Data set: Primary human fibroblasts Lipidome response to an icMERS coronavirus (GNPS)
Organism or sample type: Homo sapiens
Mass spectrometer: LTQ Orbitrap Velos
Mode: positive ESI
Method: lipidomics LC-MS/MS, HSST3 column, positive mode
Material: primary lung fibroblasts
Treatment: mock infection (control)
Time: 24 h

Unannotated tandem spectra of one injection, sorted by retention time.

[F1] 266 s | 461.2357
<peaks>
(137.0135 12)
(181.0738 17)
(195.0754 40)
(197.0663 11)
(209.0817 12)
(237.1088 17)
(253.1498 17)
(255.1241 100)
(269.1276 51)
(313.1920 28)
(329.1801 45)
(369.1848 9)
(387.2446 89)
(443.2878 9)
</peaks>

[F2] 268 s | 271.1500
<peaks>
(138.0652 3)
(139.0728 9)
(140.1068 3)
(156.1382 4)
(163.0726 21)
(165.0882 100)
(170.0447 7)
(183.0626 6)
(195.0986 68)
(197.1146 9)
(213.1592 9)
(215.0465 4)
(239.1028 4)
(271.1512 100)
</peaks>

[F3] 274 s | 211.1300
<peaks>
(123.0491 2)
(147.0972 39)
(149.1238 3)
(151.0739 11)
(153.0823 4)
(165.1218 7)
(169.0989 7)
(175.0646 14)
(179.0970 3)
(183.0944 4)
(193.1237 100)
(193.8738 4)
</peaks>

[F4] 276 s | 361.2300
<peaks>
(123.0415 70)
(137.0572 45)
(139.0726 39)
(155.0677 76)
(183.0629 28)
(197.0778 67)
(211.0940 30)
(213.1095 49)
(229.1044 26)
(255.1198 100)
(269.1362 46)
(271.1142 36)
(287.1465 33)
(329.1580 29)
</peaks>

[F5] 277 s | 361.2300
<peaks>
(137.0757 21)
(197.0800 29)
(211.0883 29)
(213.1485 33)
(229.1787 34)
(255.1626 45)
(269.1626 44)
(271.2391 32)
(287.2135 47)
(325.2249 24)
(326.3000 21)
(329.1726 91)
(343.2544 100)
(344.2617 47)
</peaks>

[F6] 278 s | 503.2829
<peaks>
(137.0572 8)
(181.0834 20)
(195.0989 42)
(197.1146 9)
(239.1253 19)
(253.1409 49)
(255.1202 8)
(297.1670 16)
(311.1826 51)
(313.1622 7)
(369.2245 17)
(371.2040 23)
(429.2454 34)
(503.2824 100)
</peaks>

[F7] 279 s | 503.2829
<peaks>
(181.0620 16)
(195.0966 51)
(239.1188 22)
(253.1403 78)
(255.1660 9)
(297.1810 16)
(311.2081 79)
(313.1803 11)
(365.2838 11)
(369.2750 42)
(371.2570 42)
(383.2715 11)
(429.3145 100)
(443.3310 14)
</peaks>

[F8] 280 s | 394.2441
<peaks>
(97.0650 9)
(99.0435 7)
(123.0804 8)
(131.0705 5)
(135.0803 13)
(140.1438 5)
(209.1168 100)
(233.1500 21)
(234.1544 21)
(293.1822 6)
(334.2422 8)
(364.2622 8)
(376.2192 7)
(376.2949 6)
</peaks>

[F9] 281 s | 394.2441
<peaks>
(113.0966 4)
(123.0074 5)
(125.0106 4)
(209.0820 15)
(334.3054 5)
(336.2035 4)
(358.3983 4)
(359.1549 5)
(362.2064 6)
(363.3245 4)
(364.3291 6)
(376.2722 35)
(377.1941 100)
(385.3803 5)
</peaks>

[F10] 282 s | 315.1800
<peaks>
(163.0725 100)
(177.0881 15)
(207.0985 14)
(209.1141 10)
(239.1248 45)
</peaks>

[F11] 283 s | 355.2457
<peaks>
(165.0883 38)
(195.0987 100)
(209.1143 4)
(241.1405 44)
(247.1665 4)
(277.1769 8)
(285.1670 11)
(309.2032 4)
(355.2446 19)
</peaks>

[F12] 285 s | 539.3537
<peaks>
(97.0649 44)
(99.0441 37)
(123.0804 100)
(149.0447 40)
(157.0858 30)
(181.1221 94)
(215.1274 55)
(283.0484 28)
(284.0495 28)
(299.0616 30)
(300.0622 48)
(301.0586 46)
(302.0587 38)
(418.0335 45)
</peaks>

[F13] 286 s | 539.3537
<peaks>
(123.0204 15)
(157.0685 11)
(181.1143 22)
(215.0835 68)
(409.3164 12)
(427.2683 13)
(445.2534 71)
(463.3195 100)
(479.4364 8)
(481.3103 37)
(506.2155 26)
(521.3430 31)
(522.2202 69)
(530.7632 7)
</peaks>

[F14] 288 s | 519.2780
<peaks>
(181.0161 18)
(195.0469 41)
(239.1319 18)
(253.1203 50)
(255.0969 59)
(267.1207 19)
(311.1541 26)
(313.1669 65)
(327.1524 55)
(371.2120 32)
(387.1993 54)
(427.2790 15)
(445.2675 100)
(487.2834 21)
</peaks>

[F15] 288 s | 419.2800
<peaks>
(123.0415 57)
(137.0575 33)
(139.0728 35)
(181.0830 43)
(195.0988 45)
(197.0782 43)
(197.1142 32)
(211.1299 28)
(213.1090 80)
(227.1250 35)
(251.1612 40)
(255.1198 100)
(269.1353 35)
(329.1565 37)
</peaks>

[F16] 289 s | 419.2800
<peaks>
(197.1439 25)
(211.1732 29)
(213.1862 53)
(255.1373 62)
(269.1453 42)
(271.1887 52)
(287.0999 25)
(313.2621 25)
(345.1812 71)
(385.3080 35)
(387.2573 57)
(389.3289 35)
(401.2515 100)
(402.3082 25)
</peaks>

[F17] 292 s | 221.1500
<peaks>
(102.1155 8)
(123.1091 13)
(125.0721 5)
(151.1036 16)
(161.1813 32)
(163.1364 18)
(165.1410 4)
(171.1397 18)
(175.1388 10)
(177.1421 5)
(179.1652 29)
(185.2210 5)
(193.1477 12)
(203.1874 100)
</peaks>

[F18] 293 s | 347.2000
<peaks>
(219.1414 12)
(237.2638 17)
(273.2417 16)
(275.1063 11)
(287.0996 15)
(289.1074 24)
(301.3214 15)
(305.2479 12)
(311.1427 25)
(312.2594 11)
(315.2331 56)
(319.2182 12)
(329.1860 100)
(330.1364 24)
</peaks>

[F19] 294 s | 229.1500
<peaks>
(96.0731 70)
(114.0798 3)
(141.1861 5)
(151.0536 4)
(155.1554 6)
(156.1011 58)
(169.1258 100)
(171.1297 4)
(173.1765 4)
(183.1576 27)
(184.1548 3)
(193.1742 9)
(201.1712 4)
(211.1091 41)
</peaks>

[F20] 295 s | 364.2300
<peaks>
(97.0674 12)
(99.1357 12)
(111.1390 11)
(113.0644 23)
(123.1577 17)
(248.1493 10)
(290.2527 16)
(304.2926 13)
(306.2368 11)
(307.2680 10)
(329.2278 32)
(332.3029 21)
(346.2888 100)
(347.2473 49)
</peaks>

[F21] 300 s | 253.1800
<peaks>
(113.0598 5)
(123.0804 5)
(125.0961 2)
(151.0726 99)
(171.0988 3)
(177.0899 3)
(183.0987 100)
(193.1217 4)
(195.1007 9)
(217.1222 3)
(221.1508 8)
(235.1324 10)
(235.1686 7)
(253.1768 60)
</peaks>

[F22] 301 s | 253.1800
<peaks>
(123.0910 5)
(151.0526 10)
(153.1012 3)
(179.1038 3)
(183.0955 100)
(189.1576 3)
(193.1420 8)
(195.1098 12)
(207.1573 8)
(211.1313 5)
(217.1296 8)
(221.1560 23)
(235.1533 100)
(236.0618 3)
</peaks>

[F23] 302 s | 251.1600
<peaks>
(123.1098 34)
(151.0800 23)
(175.1847 7)
(187.1486 10)
(191.1650 12)
(193.1482 10)
(195.2078 5)
(205.1833 10)
(209.1728 21)
(215.1920 19)
(219.2256 7)
(221.1997 8)
(223.2289 6)
(233.2055 100)
</peaks>

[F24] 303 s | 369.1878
<peaks>
(165.0388 21)
(195.0448 28)
(197.0352 26)
(209.0656 25)
(235.0854 29)
(237.0873 58)
(251.1255 21)
(255.1512 65)
(295.1391 94)
(299.1407 100)
(309.1622 63)
(311.2518 32)
(337.2012 61)
(351.2946 84)
</peaks>

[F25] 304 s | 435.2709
<peaks>
(98.9842 50)
(139.0721 8)
(143.1178 100)
(151.0726 16)
(155.1180 10)
(183.0990 12)
(195.0987 17)
(209.1513 14)
(210.9496 11)
(212.9476 6)
(221.1505 52)
(233.1508 42)
(281.1813 12)
(293.1831 48)
</peaks>

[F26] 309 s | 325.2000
<peaks>
(137.0630 15)
(181.0405 16)
(183.1575 11)
(193.1207 41)
(207.1074 15)
(209.2164 18)
(237.1968 11)
(249.1508 13)
(251.1657 15)
(265.2790 20)
(267.2092 16)
(289.2478 15)
(293.2015 47)
(307.2411 100)
</peaks>

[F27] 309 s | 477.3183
<peaks>
(102.1277 40)
(123.0415 62)
(137.0571 49)
(181.0835 46)
(195.0989 46)
(197.0779 41)
(211.0935 33)
(253.1406 33)
(255.1200 100)
(269.1353 55)
(271.1517 49)
(285.1669 33)
(313.1619 35)
(329.1573 42)
</peaks>

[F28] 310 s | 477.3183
<peaks>
(212.9857 27)
(255.1579 46)
(269.1169 29)
(271.1253 47)
(285.1725 26)
(329.2016 30)
(383.3279 33)
(401.2964 32)
(403.2529 88)
(417.2390 30)
(419.3424 42)
(445.3683 53)
(459.3167 100)
(460.3354 50)
</peaks>

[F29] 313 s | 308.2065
<peaks>
(123.1291 3)
(140.0826 5)
(180.1473 6)
(210.2060 3)
(237.1915 3)
(248.1986 11)
(250.2240 5)
(262.3021 8)
(266.2151 4)
(272.2746 8)
(276.2624 10)
(280.2229 3)
(290.2045 100)
(291.1753 31)
</peaks>

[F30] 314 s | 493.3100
<peaks>
(269.1395 15)
(271.1518 12)
(285.1064 19)
(365.2819 16)
(399.3504 14)
(417.3329 27)
(419.3373 22)
(433.1790 38)
(434.2784 14)
(435.2898 90)
(461.3092 44)
(474.3849 17)
(475.3148 100)
(476.3198 19)
</peaks>

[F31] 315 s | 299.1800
<peaks>
(167.1144 5)
(169.1075 13)
(171.1560 8)
(193.1426 6)
(199.0542 5)
(211.1934 13)
(225.0846 6)
(239.1171 10)
(253.1402 28)
(263.1390 22)
(265.1903 7)
(267.1435 25)
(281.1495 100)
(282.2013 6)
</peaks>

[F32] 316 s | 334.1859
<peaks>
(97.0545 19)
(101.0464 18)
(109.0823 10)
(112.9990 22)
(115.0282 17)
(123.0679 9)
(149.0569 16)
(169.1444 20)
(171.1015 30)
(251.2765 19)
(271.2166 10)
(299.2346 19)
(316.2177 96)
(317.1905 100)
</peaks>

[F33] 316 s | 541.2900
<peaks>
(151.0724 17)
(163.0724 64)
(165.0880 13)
(177.0880 6)
(195.0984 100)
(207.0984 16)
(209.1140 6)
(227.1247 4)
(239.1247 71)
(241.1401 4)
(271.1509 13)
(283.1509 7)
(315.1769 4)
(541.2939 8)
</peaks>

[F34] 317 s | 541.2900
<peaks>
(195.1236 5)
(239.1248 14)
(271.1359 14)
(283.1776 4)
(315.1826 23)
(359.3184 3)
(409.3387 3)
(467.3004 3)
(477.3122 6)
(483.3361 3)
(509.3371 100)
(509.9887 4)
(523.4285 6)
(524.2449 3)
</peaks>

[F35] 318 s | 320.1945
<peaks>
(125.1259 7)
(185.0183 7)
(195.1717 10)
(227.1038 16)
(236.2064 9)
(237.1458 37)
(246.2166 13)
(249.2682 7)
(267.2759 8)
(285.1968 24)
(292.2606 8)
(301.2760 12)
(302.2334 75)
(303.2062 100)
</peaks>

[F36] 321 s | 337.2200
<peaks>
(123.1508 3)
(193.2024 2)
(249.1667 3)
(265.1708 3)
(277.2622 4)
(279.2381 4)
(291.2256 3)
(292.3252 24)
(301.2784 5)
(305.2345 16)
(319.2414 29)
(320.2732 100)
</peaks>

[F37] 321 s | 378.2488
<peaks>
(99.0711 15)
(113.0479 13)
(123.0005 11)
(157.0673 12)
(248.2600 8)
(303.2074 10)
(304.1880 10)
(318.1721 11)
(320.2589 11)
(342.3353 11)
(343.2066 28)
(346.2763 16)
(360.3325 94)
(361.2493 100)
</peaks>

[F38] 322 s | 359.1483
<peaks>
(91.0621 15)
(97.0070 8)
(105.0444 4)
(126.9903 23)
(144.9658 15)
(189.0166 3)
(201.0225 3)
(219.0533 8)
(231.0511 9)
(249.0780 34)
(251.1020 100)
(267.0684 54)
(270.2518 3)
(341.1663 41)
</peaks>

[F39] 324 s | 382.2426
<peaks>
(231.1698 7)
(252.2599 7)
(294.2358 10)
(308.3090 6)
(313.2885 8)
(322.3004 9)
(324.2140 10)
(336.3897 8)
(346.2049 18)
(347.2287 19)
(350.2383 32)
(353.3250 10)
(364.2230 100)
(365.3397 46)
</peaks>

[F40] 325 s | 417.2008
<peaks>
(255.1191 19)
(315.0808 20)
(325.1776 11)
(329.2298 42)
(343.2100 13)
(347.3050 11)
(357.2781 19)
(359.3210 12)
(381.2775 18)
(382.2447 20)
(385.2263 39)
(398.3706 35)
(399.2581 100)
(400.3033 25)
</peaks>

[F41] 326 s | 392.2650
<peaks>
(111.0503 16)
(113.1057 21)
(115.0104 13)
(149.0340 14)
(280.2960 17)
(329.1581 27)
(332.1626 16)
(334.3854 13)
(341.2909 31)
(357.3358 38)
(360.3474 16)
(373.3541 22)
(374.3318 100)
(375.2277 83)
</peaks>

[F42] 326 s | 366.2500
<peaks>
(113.0600 6)
(123.0803 9)
(137.0950 6)
(138.0914 7)
(164.1071 7)
(226.1433 6)
(233.1500 9)
(234.1541 15)
(266.1783 6)
(292.1577 10)
(320.1965 13)
(321.1995 100)
(330.2063 6)
(348.2164 19)
</peaks>

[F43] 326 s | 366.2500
<peaks>
(99.0007 5)
(123.0941 6)
(292.2548 9)
(293.2618 7)
(306.2474 16)
(308.2589 10)
(309.3042 11)
(320.2163 18)
(321.1894 100)
(330.1797 7)
(331.2291 7)
(334.2354 20)
(348.1997 84)
(349.1961 36)
</peaks>

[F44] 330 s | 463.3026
<peaks>
(171.1417 18)
(255.1565 14)
(292.2353 11)
(369.2514 28)
(387.3080 25)
(389.2115 10)
(403.1037 26)
(405.2104 75)
(427.2781 11)
(428.4203 13)
(431.2748 39)
(444.4867 11)
(445.3554 78)
(446.1731 100)
</peaks>

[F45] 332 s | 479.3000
<peaks>
(265.1882 23)
(375.3012 25)
(385.2621 16)
(391.3231 28)
(392.3345 36)
(403.3003 25)
(415.3250 20)
(419.2727 35)
(421.3214 59)
(432.4062 21)
(447.3438 67)
(460.4637 18)
(461.3525 100)
(462.3326 21)
</peaks>

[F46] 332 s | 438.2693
<peaks>
(97.0650 57)
(98.9849 34)
(99.0443 55)
(109.0649 34)
(113.0600 49)
(115.0751 46)
(121.1011 53)
(123.0803 100)
(138.0904 62)
(164.1070 39)
(240.1052 36)
(251.1234 40)
(252.1553 37)
(277.1389 36)
</peaks>

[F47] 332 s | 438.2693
<peaks>
(123.1344 5)
(336.3831 5)
(345.1942 6)
(349.2807 5)
(364.3241 6)
(378.2611 13)
(380.2810 16)
(387.2097 9)
(392.3955 26)
(402.4604 9)
(403.3567 14)
(406.2874 19)
(420.2853 100)
(421.2725 23)
</peaks>

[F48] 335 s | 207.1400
<peaks>
(71.0996 7)
(113.1380 7)
(133.1246 8)
(137.1509 5)
(145.0326 16)
(147.0943 15)
(149.0763 38)
(151.0762 13)
(161.1378 19)
(163.1582 10)
(165.1159 17)
(177.0905 16)
(179.1413 19)
(189.1020 100)
</peaks>

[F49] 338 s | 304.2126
<peaks>
(113.0812 8)
(169.1461 17)
(185.1691 6)
(211.0732 42)
(227.2278 10)
(237.1831 12)
(246.2653 12)
(251.3160 10)
(258.2498 10)
(268.1605 6)
(269.1896 25)
(272.1735 23)
(286.1791 100)
(287.1963 91)
</peaks>

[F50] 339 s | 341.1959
<peaks>
(212.9973 11)
(225.1760 5)
(258.1659 5)
(265.2272 5)
(266.1511 4)
(279.2303 4)
(284.2069 8)
(296.2835 4)
(297.2413 5)
(306.2458 4)
(307.1790 12)
(310.2319 14)
(324.2838 54)
(325.1425 100)
</peaks>

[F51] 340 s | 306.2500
<peaks>
(192.1429 7)
(222.1628 8)
(223.1651 8)
(246.2281 19)
(248.1340 12)
(249.1364 6)
(250.1983 6)
(260.2982 9)
(264.2885 9)
(271.2114 13)
(274.2719 15)
(278.2858 6)
(288.2041 100)
(289.2566 38)
</peaks>

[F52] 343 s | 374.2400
<peaks>
(169.0482 7)
(291.1656 59)
(297.1367 12)
(300.1689 14)
(311.2415 10)
(313.2108 7)
(314.2428 9)
(318.2440 10)
(338.3164 10)
(339.1627 27)
(342.2309 20)
(355.4235 11)
(356.2435 60)
(357.1845 100)
</peaks>

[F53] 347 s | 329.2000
<peaks>
(123.0245 21)
(181.1313 18)
(197.1003 16)
(213.0259 31)
(241.1386 17)
(250.9306 17)
(252.9721 25)
(255.1051 41)
(269.1207 39)
(271.1898 15)
(283.2308 17)
(297.1230 42)
(311.2045 100)
(312.2078 20)
</peaks>

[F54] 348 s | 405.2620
<peaks>
(292.3021 7)
(329.3246 7)
(345.2346 18)
(346.4054 6)
(347.3211 12)
(359.2389 22)
(360.2871 32)
(370.3712 7)
(372.3471 6)
(373.2451 30)
(386.4123 14)
(387.3087 75)
(388.2250 100)
(396.7771 18)
</peaks>

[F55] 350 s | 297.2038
<peaks>
(102.0889 8)
(169.1516 3)
(195.1322 9)
(196.0809 100)
(219.1530 7)
(223.1750 4)
(227.1590 7)
(237.1702 9)
(239.2252 4)
(251.1921 4)
(253.2214 19)
(261.2008 5)
(265.1481 33)
(279.1736 34)
</peaks>

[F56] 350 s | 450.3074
<peaks>
(97.0648 9)
(99.0441 9)
(102.1276 9)
(113.0598 9)
(115.0760 5)
(123.0800 12)
(289.2036 5)
(290.2057 8)
(292.2016 67)
(307.2103 6)
(308.2155 17)
(374.2643 18)
(391.2697 23)
(392.2743 100)
</peaks>

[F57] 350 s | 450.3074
<peaks>
(387.3179 5)
(390.2730 5)
(391.3012 45)
(392.2917 100)
(393.2373 6)
(394.1012 5)
(415.2002 6)
(418.3206 5)
(431.4210 5)
(432.2977 23)
(433.2371 13)
(441.1898 10)
(441.8630 6)
(450.3103 12)
</peaks>

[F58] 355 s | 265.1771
<peaks>
(119.0618 4)
(129.0252 6)
(189.0790 5)
(195.0547 30)
(205.1295 10)
(207.1044 6)
(219.1552 15)
(223.1642 6)
(229.2235 7)
(233.1505 100)
(233.9596 5)
(237.2108 7)
(247.1608 73)
(265.1790 16)
</peaks>

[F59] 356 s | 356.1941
<peaks>
(258.1757 20)
(279.2330 8)
(282.2206 8)
(296.2003 16)
(297.2724 13)
(298.2165 14)
(299.2039 11)
(300.2477 15)
(309.2513 8)
(321.2534 12)
(324.3380 24)
(337.2717 20)
(338.2664 100)
(339.2316 96)
</peaks>

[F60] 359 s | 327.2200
<peaks>
(137.1225 5)
(181.1019 5)
(197.1594 5)
(239.2531 9)
(251.0856 9)
(253.2105 8)
(267.2286 16)
(269.1907 6)
(271.2733 6)
(281.1997 5)
(291.3654 8)
(295.2466 100)
(309.2395 45)
(310.2177 7)
</peaks>

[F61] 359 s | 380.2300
<peaks>
(119.1210 12)
(293.2466 11)
(294.2532 16)
(303.3228 18)
(304.3361 13)
(309.2325 18)
(310.2236 16)
(320.2953 9)
(334.2453 16)
(335.2929 85)
(348.2645 15)
(361.1384 12)
(362.2575 100)
(363.3098 41)
</peaks>

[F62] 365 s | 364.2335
<peaks>
(280.2574 6)
(292.2518 6)
(304.2409 2)
(306.2970 3)
(318.2486 2)
(329.2342 3)
(332.2848 4)
(346.3281 100)
(347.2285 11)
</peaks>

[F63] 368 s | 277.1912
<peaks>
(123.0821 6)
(149.0479 9)
(181.1195 10)
(203.1012 18)
(205.1006 13)
(217.1818 14)
(219.1083 22)
(221.1124 11)
(231.1476 14)
(235.1493 10)
(241.1685 12)
(245.0660 13)
(259.1661 100)
(260.1236 7)
</peaks>

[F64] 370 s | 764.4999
<peaks>
(199.0609 18)
(225.1661 3)
(243.1046 3)
(331.1728 10)
(375.2355 6)
(419.3503 2)
(463.2905 2)
(507.4875 3)
(577.3724 6)
(595.5156 6)
(621.5299 2)
(665.4846 10)
(682.1091 2)
(683.4558 100)
</peaks>

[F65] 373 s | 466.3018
<peaks>
(378.3823 2)
(392.4156 6)
(393.3521 2)
(406.4533 4)
(407.3080 3)
(408.3994 12)
(410.2331 3)
(419.3642 7)
(420.3062 3)
(434.3942 4)
(447.2618 4)
(448.4127 26)
(449.2253 100)
(450.0616 2)
</peaks>

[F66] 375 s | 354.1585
<peaks>
(164.0923 7)
(204.2018 5)
(222.1246 17)
(280.1201 12)
(293.2258 9)
(294.2598 8)
(295.1605 5)
(296.2614 16)
(318.2495 10)
(321.2469 7)
(322.2257 16)
(335.3956 18)
(336.2197 100)
(337.1945 13)
</peaks>

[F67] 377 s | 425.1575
<peaks>
(277.2237 4)
(285.2027 4)
(293.2002 9)
(309.2380 6)
(351.2462 7)
(354.2766 6)
(365.2700 14)
(367.3607 5)
(379.3533 5)
(390.2844 11)
(393.2486 6)
(406.3326 5)
(407.3583 19)
(408.3195 100)
</peaks>

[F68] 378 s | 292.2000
<peaks>
(164.2156 8)
(209.1607 42)
(218.2441 6)
(221.2513 7)
(232.2601 7)
(233.2511 6)
(234.2338 11)
(236.1495 6)
(246.2797 10)
(248.1855 5)
(260.2676 11)
(273.2058 21)
(274.2248 100)
(275.2520 26)
</peaks>

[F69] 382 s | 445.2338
<peaks>
(195.1536 14)
(239.2260 11)
(253.2389 10)
(255.1676 18)
(295.1611 53)
(296.2250 15)
(297.2254 11)
(313.2559 15)
(329.3045 24)
(371.3504 17)
(413.2472 23)
(427.3290 31)
(428.2894 12)
(429.1366 100)
</peaks>

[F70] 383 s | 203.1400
<peaks>
(74.0694 52)
(112.0923 18)
(113.1352 6)
(133.0483 7)
(140.0826 19)
(143.1239 29)
(145.1163 9)
(147.0988 8)
(155.0774 100)
(161.0700 13)
(161.9439 15)
(170.0528 14)
(175.1095 13)
(185.0906 36)
</peaks>

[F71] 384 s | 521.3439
<peaks>
(181.1515 24)
(215.0248 62)
(339.2354 29)
(409.2532 15)
(427.2527 17)
(445.3128 100)
(457.3024 17)
(461.2388 21)
(463.2943 71)
(489.3944 48)
(491.3364 16)
(503.3565 40)
(504.3945 17)
(521.3444 28)
</peaks>

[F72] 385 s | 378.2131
<peaks>
(102.1239 23)
(239.1725 22)
(266.2534 13)
(292.1817 36)
(294.1401 9)
(304.2160 27)
(318.2723 6)
(331.3451 6)
(332.2082 7)
(343.2707 6)
(346.2509 8)
(359.2919 8)
(360.2253 100)
(361.1769 52)
</peaks>

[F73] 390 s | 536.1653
<peaks>
(149.0447 61)
(167.0553 19)
(195.0986 7)
(221.0838 10)
(223.0631 8)
(225.0422 9)
(233.1502 7)
(277.1763 10)
(281.0509 54)
(299.0614 100)
(309.2027 9)
(344.9757 32)
(359.0282 15)
(415.0361 22)
</peaks>

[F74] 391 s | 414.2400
<peaks>
(105.0695 1)
(181.0831 1)
(233.1512 1)
(245.1503 2)
(246.1535 1)
(255.1203 1)
(256.1228 1)
(295.1893 1)
(316.2164 1)
(354.2245 1)
(355.2478 1)
(357.1547 1)
(396.1831 1)
(414.2350 100)
</peaks>

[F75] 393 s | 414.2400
<peaks>
(229.0590 11)
(255.1950 5)
(312.2068 10)
(313.1935 13)
(330.2924 8)
(353.0840 6)
(354.1959 7)
(355.2852 6)
(379.2750 10)
(382.3487 9)
(395.3155 11)
(396.2877 33)
(397.2332 100)
(414.2449 27)
</peaks>

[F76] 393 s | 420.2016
<peaks>
(97.0648 19)
(99.0439 31)
(101.0595 41)
(113.0595 23)
(292.2015 100)
(317.1917 17)
(318.1770 24)
(318.2238 27)
(337.1739 17)
(344.2324 21)
(346.2476 16)
(374.2419 61)
(402.2717 31)
(403.2434 17)
</peaks>

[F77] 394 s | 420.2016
<peaks>
(283.1851 21)
(292.3253 19)
(317.3263 8)
(318.2388 44)
(344.2957 10)
(360.3277 9)
(362.3239 8)
(374.3060 12)
(376.3897 7)
(385.2955 16)
(388.3332 10)
(392.2064 11)
(402.4784 87)
(403.2501 100)
</peaks>

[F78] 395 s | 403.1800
<peaks>
(197.1565 8)
(241.2451 10)
(267.2048 11)
(283.1866 26)
(329.2305 22)
(343.3928 10)
(345.2975 11)
(347.2643 10)
(357.3293 9)
(367.2920 9)
(371.3205 18)
(384.3222 16)
(385.2660 100)
(386.2378 54)
</peaks>

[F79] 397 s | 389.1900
<peaks>
(105.0556 100)
(106.0692 66)
(127.0457 21)
(264.2276 21)
(265.1557 23)
(266.1686 14)
(267.1856 14)
(281.1408 13)
(282.1254 43)
(283.1272 52)
(329.2365 13)
(333.2500 91)
(370.3282 16)
(371.2742 57)
</peaks>

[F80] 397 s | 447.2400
<peaks>
(105.0695 15)
(123.0418 17)
(123.1167 18)
(181.0230 48)
(181.0822 13)
(195.0990 24)
(216.1225 34)
(217.1255 21)
(241.1403 14)
(255.1197 31)
(255.1565 15)
(289.1039 55)
(400.1934 54)
(402.2381 100)
</peaks>

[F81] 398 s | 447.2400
<peaks>
(171.1193 38)
(216.1100 23)
(289.1209 30)
(345.2633 27)
(387.3610 61)
(388.2168 57)
(389.3589 35)
(402.2722 63)
(411.3171 18)
(415.3572 45)
(428.3868 34)
(429.3323 100)
(430.2731 32)
(431.2157 97)
</peaks>

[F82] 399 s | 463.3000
<peaks>
(157.2005 11)
(181.1582 11)
(334.9445 12)
(369.3504 24)
(387.2458 47)
(388.2376 24)
(400.3332 11)
(403.3098 31)
(404.3802 14)
(405.3075 96)
(428.3590 12)
(431.3788 33)
(445.3267 100)
(446.2033 88)
</peaks>

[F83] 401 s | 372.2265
<peaks>
(239.1658 3)
(240.1499 3)
(270.2485 3)
(288.1697 100)
(289.1086 9)
(298.2288 4)
(312.2055 4)
(326.2104 3)
(327.1833 13)
(337.3315 4)
(340.2498 4)
(354.2259 44)
(355.2033 94)
(356.1211 5)
</peaks>

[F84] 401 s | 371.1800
<peaks>
(105.0697 41)
(106.0730 22)
(119.0491 8)
(123.0415 7)
(181.0836 12)
(181.1197 8)
(183.0625 18)
(239.1261 9)
(239.1611 34)
(255.1194 11)
(297.2033 22)
(311.2189 15)
(326.1621 100)
(354.1574 35)
</peaks>

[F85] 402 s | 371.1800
<peaks>
(239.2076 6)
(255.1696 3)
(259.2453 3)
(297.2074 3)
(311.2672 6)
(326.2447 19)
(339.2698 3)
(353.3003 14)
(354.2212 100)
(355.0597 6)
</peaks>

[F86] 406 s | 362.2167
<peaks>
(97.0894 14)
(99.0484 17)
(113.0936 14)
(123.0560 14)
(157.1422 13)
(169.1282 11)
(278.2925 12)
(279.1478 40)
(292.2640 15)
(316.3406 7)
(330.3284 20)
(343.3543 15)
(344.3111 96)
(345.2314 100)
</peaks>

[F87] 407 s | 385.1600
<peaks>
(113.0442 3)
(119.0271 8)
(231.1153 6)
(249.1172 100)
(249.9941 3)
(255.1497 3)
(265.0988 4)
(297.1654 2)
(325.2157 3)
(326.2871 3)
(353.3238 4)
(366.2340 3)
(367.2345 57)
(368.2257 9)
</peaks>

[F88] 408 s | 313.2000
<peaks>
(132.1359 9)
(181.1713 18)
(225.2416 13)
(239.2138 14)
(241.1699 15)
(253.2383 25)
(255.2642 34)
(263.2429 27)
(267.2838 13)
(269.2816 11)
(277.2806 22)
(281.2536 90)
(295.2149 100)
(296.1032 12)
</peaks>

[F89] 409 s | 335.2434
<peaks>
(123.1206 7)
(233.0948 24)
(250.1870 15)
(251.1223 60)
(265.2464 8)
(275.1324 14)
(277.1959 20)
(289.2179 12)
(293.2015 10)
(299.2287 16)
(303.0475 12)
(307.1942 15)
(317.1709 100)
(318.0856 11)
</peaks>

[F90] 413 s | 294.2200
<peaks>
(164.0030 16)
(175.9408 7)
(182.0514 15)
(192.1531 8)
(206.2227 7)
(220.1533 12)
(221.2210 10)
(234.1786 12)
(238.1308 26)
(248.1735 10)
(258.2632 16)
(262.2674 7)
(276.1509 100)
(277.2754 38)
</peaks>

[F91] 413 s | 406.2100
<peaks>
(130.1588 4)
(220.1075 9)
(233.1161 2)
(304.1653 100)
(306.1805 5)
(322.1756 63)
(360.2274 4)
(361.1268 4)
(361.2312 4)
(378.3334 16)
(388.2552 9)
</peaks>
